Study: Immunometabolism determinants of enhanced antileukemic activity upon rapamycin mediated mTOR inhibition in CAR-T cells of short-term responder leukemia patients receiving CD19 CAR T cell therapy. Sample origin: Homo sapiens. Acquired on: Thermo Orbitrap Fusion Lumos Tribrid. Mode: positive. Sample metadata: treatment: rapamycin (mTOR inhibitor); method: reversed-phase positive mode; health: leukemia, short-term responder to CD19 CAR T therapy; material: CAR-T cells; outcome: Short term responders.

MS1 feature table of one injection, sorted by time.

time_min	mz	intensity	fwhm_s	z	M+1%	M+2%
16.06	230.139	4.3e5	3	-	-	-
16.07	463.415	9.3e5	21	-	-	-
16.07	518.334	8.4e5	16	-	-	-
16.07	430.316	6.6e5	6	-	-	-
16.08	285.132	6.0e5	21	-	-	-
16.08	482.260	3.9e5	5	-	-	-
16.09	253.180	1.4e6	71	-	-	-
16.09	289.165	6.8e5	30	-	-	-
16.09	437.256	5.9e5	12	-	-	-
16.09	111.044	5.8e5	17	-	-	-
16.09	393.266	5.7e5	9	-	-	-
16.09	158.154	5.5e5	10	-	-	-
16.10	542.478	9.4e5	26	-	-	-
16.10	372.238	7.5e5	58	-	-	-
16.11	409.184	1.4e6	6	-	-	-
16.11	421.368	1.3e6	17	-	-	-
16.11	471.105	1.2e6	5	-	-	-
16.11	514.447	8.0e5	10	-	-	-
16.11	436.291	5.4e5	9	-	-	-
16.11	349.200	5.4e5	7	-	-	-
16.11	467.302	5.3e5	5	-	-	-
16.11	536.343	4.8e5	8	-	-	-
16.11	137.133	4.5e5	5	-	-	-
16.12	399.238	7.3e5	23	-	-	-
16.12	250.144	6.4e5	10	-	-	-
16.12	666.640	5.8e5	10	-	-	-
16.12	499.289	5.7e5	6	-	-	-
16.12	489.231	5.2e5	16	-	-	-
16.13	288.181	1.7e6	100	-	-	-
16.13	113.060	1.5e6	126	-	-	-
16.13	271.154	1.3e6	114	-	-	-
16.13	323.185	1.2e6	13	-	-	-
16.13	241.144	1.1e6	127	-	-	-
16.13	316.176	1.0e6	53	-	-	-
16.13	269.248	9.9e5	12	-	-	-
16.13	510.488	9.8e5	19	-	-	-
16.13	249.148	8.9e5	52	-	-	-
16.13	379.321	6.5e5	6	-	-	-
16.13	191.107	5.9e5	11	-	-	-
16.13	347.226	4.8e5	5	-	-	-
16.14	155.107	1.9e6	140	-	-	-
16.14	418.244	1.7e6	87	-	-	-
16.14	437.436	1.6e6	6	-	-	-
16.14	396.223	1.2e6	55	-	-	-
16.14	610.184	1.1e6	13	-	-	-
16.14	332.170	1.0e6	94	-	-	-
16.14	265.143	9.7e5	19	-	-	-
16.14	449.399	8.0e5	8	-	-	-
16.14	524.468	7.9e5	16	-	-	-
16.14	271.190	7.4e5	10	-	-	-
16.14	181.086	7.4e5	20	-	-	-
16.14	299.186	7.0e5	42	-	-	-
16.14	402.285	7.0e5	32	-	-	-
16.14	262.180	7.0e5	7	-	-	-
16.14	243.123	6.8e5	26	-	-	-
16.14	777.233	6.6e5	7	-	-	-
16.14	479.409	6.6e5	8	-	-	-
16.14	528.499	6.4e5	13	-	-	-
16.14	552.338	6.2e5	4	-	-	-
16.14	582.546	6.0e5	5	-	-	-
16.14	465.286	6.0e5	5	-	-	-
16.14	297.206	5.8e5	6	-	-	-
16.14	519.514	5.7e5	4	-	-	-
16.14	471.258	5.5e5	3	-	-	-
16.14	496.312	5.4e5	7	-	-	-
16.14	438.379	5.2e5	4	-	-	-
16.14	526.430	4.4e5	6	-	-	-
16.15	177.127	1.5e6	98	-	-	-
16.15	450.270	1.4e6	101	-	-	-
16.15	122.101	1.3e6	33	-	-	-
16.15	285.170	1.2e6	60	-	-	-
16.15	434.239	1.1e6	73	-	-	-
16.15	205.122	7.4e5	94	-	-	-
16.15	384.347	6.6e5	5	-	-	-
16.15	372.275	5.5e5	11	-	-	-
16.15	185.117	5.4e5	9	-	-	-
16.15	467.225	5.4e5	5	-	-	-
16.16	379.173	6.4e5	14	-	-	-
16.16	477.466	5.8e5	3	-	-	-
16.17	405.373	1.4e6	8	-	-	-
16.17	439.271	5.9e5	17	-	-	-
16.17	1224.340	5.6e5	10	-	-	-
16.17	500.431	5.4e5	8	-	-	-
16.17	279.232	5.3e5	14	-	-	-
16.17	452.286	4.9e5	7	-	-	-
16.18	711.505	9.3e5	5	2	82	-
16.18	445.366	7.8e5	8	-	-	-
16.18	171.149	5.5e5	13	-	-	-
16.18	454.462	4.5e5	4	-	-	-
16.19	478.265	6.8e5	9	-	-	-
16.19	800.580	5.5e5	9	-	-	-
16.19	594.582	5.3e5	8	-	-	-
16.19	200.237	5.2e5	6	-	-	-
16.19	194.154	4.7e5	4	-	-	-
16.20	102.128	1.5e6	86	-	-	-
16.20	239.128	1.3e6	109	-	-	-
16.20	808.584	6.8e5	9	-	-	-
16.20	790.539	5.4e5	7	-	-	-
16.20	343.211	5.3e5	9	-	-	-
16.21	681.484	8.3e5	36	-	-	-
